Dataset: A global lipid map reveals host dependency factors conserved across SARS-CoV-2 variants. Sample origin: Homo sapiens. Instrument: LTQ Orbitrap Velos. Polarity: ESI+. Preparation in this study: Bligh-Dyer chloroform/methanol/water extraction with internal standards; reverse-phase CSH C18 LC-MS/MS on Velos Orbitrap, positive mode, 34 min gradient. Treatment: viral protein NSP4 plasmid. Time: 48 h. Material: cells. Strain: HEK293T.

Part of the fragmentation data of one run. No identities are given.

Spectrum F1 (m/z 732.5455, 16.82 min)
> 50 % at m/z 183.998.
15–50 % at m/z 185.028.
≤ 15 % at m/z 186.043.

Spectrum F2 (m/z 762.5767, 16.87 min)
> 50 % at m/z 184.074.
15–50 % at m/z 621.488.
≤ 15 % at m/z 93.070 95.086 119.086 121.101 131.086 135.117 237.221 311.259.

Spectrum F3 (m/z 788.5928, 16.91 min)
> 50 % at m/z 184.074.
≤ 15 % at m/z 182.839 311.691 344.710 408.408 463.308 612.937 623.721 725.775.

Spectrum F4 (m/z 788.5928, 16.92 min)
> 50 % at m/z 730.574.
15–50 % at m/z 184.079 603.543.
≤ 15 % at m/z 602.688 647.640 728.426 729.576 769.935 770.682 771.698.

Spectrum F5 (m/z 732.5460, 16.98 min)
> 50 % at m/z 184.029.
15–50 % at m/z 185.058.
≤ 15 % at m/z 186.076.

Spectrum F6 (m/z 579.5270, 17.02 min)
> 50 % at m/z 265.229 266.247.
15–50 % at m/z 135.045 239.174 240.206 247.205 248.226 267.242 322.279 504.533.

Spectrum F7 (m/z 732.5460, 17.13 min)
> 50 % at m/z 184.060.
15–50 % at m/z 185.056.
≤ 15 % at m/z 186.050.

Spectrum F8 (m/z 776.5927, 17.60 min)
> 50 % at m/z 577.550.
15–50 % at m/z 184.055 591.582 718.604.
≤ 15 % at m/z 466.387 467.299 522.257 589.727 593.576 717.787.

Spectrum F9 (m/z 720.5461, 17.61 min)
> 50 % at m/z 184.074.
15–50 % at m/z 185.077.
≤ 15 % at m/z 186.078 720.549.

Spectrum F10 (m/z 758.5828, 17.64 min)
> 50 % at m/z 184.074.
15–50 % at m/z 185.077.
≤ 15 % at m/z 184.053 186.078.

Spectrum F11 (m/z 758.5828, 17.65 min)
> 50 % at m/z 184.029 568.553.
15–50 % at m/z 185.032 740.663.
≤ 15 % at m/z 186.035 550.627 698.733 699.501.

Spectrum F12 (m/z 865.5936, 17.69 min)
> 50 % at m/z 680.611.
≤ 15 % at m/z 455.464 565.665 581.004 678.759 679.668 742.592 780.593 819.495 847.520.

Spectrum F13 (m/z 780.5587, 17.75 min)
> 50 % at m/z 184.074 780.562.
≤ 15 % at m/z 146.982 596.474.

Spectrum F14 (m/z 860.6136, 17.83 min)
> 50 % at m/z 207.999.
15–50 % at m/z 120.966 653.551 675.534.
≤ 15 % at m/z 95.085 110.021 184.074 264.269 283.019 603.538.

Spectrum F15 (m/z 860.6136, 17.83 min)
> 50 % at m/z 675.586 773.525.
15–50 % at m/z 207.914 518.492 603.529 653.569 674.614 772.555.
≤ 15 % at m/z 778.545 801.700.

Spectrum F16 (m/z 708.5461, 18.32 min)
> 50 % at m/z 184.074.
15–50 % at m/z 185.077.
≤ 15 % at m/z 186.078.

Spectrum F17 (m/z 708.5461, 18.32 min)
> 50 % at m/z 184.057.
15–50 % at m/z 185.034.
≤ 15 % at m/z 186.057.

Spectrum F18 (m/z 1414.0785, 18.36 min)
> 50 % at m/z 706.693 707.661.
15–50 % at m/z 708.638.
≤ 15 % at m/z 706.016 720.664 721.670 722.655 890.669 891.776 1355.304.

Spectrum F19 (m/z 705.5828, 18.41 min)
> 50 % at m/z 184.074.
15–50 % at m/z 185.077.
≤ 15 % at m/z 186.078.

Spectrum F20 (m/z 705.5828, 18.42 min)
> 50 % at m/z 184.074.
15–50 % at m/z 185.111 687.652.
≤ 15 % at m/z 686.626.

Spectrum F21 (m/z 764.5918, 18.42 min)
> 50 % at m/z 623.524.
15–50 % at m/z 184.030 706.481 746.669.
≤ 15 % at m/z 524.400 579.040 579.710 624.135 733.562.

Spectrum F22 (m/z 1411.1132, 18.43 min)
> 50 % at m/z 704.663 707.636 890.721 891.782.
15–50 % at m/z 703.665 705.708 706.657 708.622 889.162 889.872.

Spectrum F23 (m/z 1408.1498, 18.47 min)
> 50 % at m/z 703.620 704.608 705.623 887.720.
15–50 % at m/z 886.737 888.688.
≤ 15 % at m/z 686.635 702.523 717.661 719.680.

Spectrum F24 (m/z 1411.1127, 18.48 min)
> 50 % at m/z 706.574 707.607.
≤ 15 % at m/z 705.091 708.590 720.626 721.665 889.622 890.718 891.710 1354.077.

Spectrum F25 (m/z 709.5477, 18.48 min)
> 50 % at m/z 184.074.
15–50 % at m/z 185.077 186.078.
≤ 15 % at m/z 187.082 526.520 650.509.

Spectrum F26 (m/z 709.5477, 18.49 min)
> 50 % at m/z 184.072.
15–50 % at m/z 185.068 186.045.
≤ 15 % at m/z 187.058 650.583.

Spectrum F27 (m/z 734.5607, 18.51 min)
> 50 % at m/z 184.094.
15–50 % at m/z 185.082.
≤ 15 % at m/z 186.100.

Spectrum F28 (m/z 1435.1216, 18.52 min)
> 50 % at m/z 703.572 704.617 732.580 733.606 915.728 916.675.
≤ 15 % at m/z 685.609 746.582 747.581 914.954.

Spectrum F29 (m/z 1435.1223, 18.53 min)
> 50 % at m/z 703.613 732.606 915.708.
≤ 15 % at m/z 717.686 746.767 914.721.

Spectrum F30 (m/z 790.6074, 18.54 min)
> 50 % at m/z 605.684 649.676 732.622.
15–50 % at m/z 184.077.
≤ 15 % at m/z 262.253 591.633 603.724 604.624 610.636 731.818.
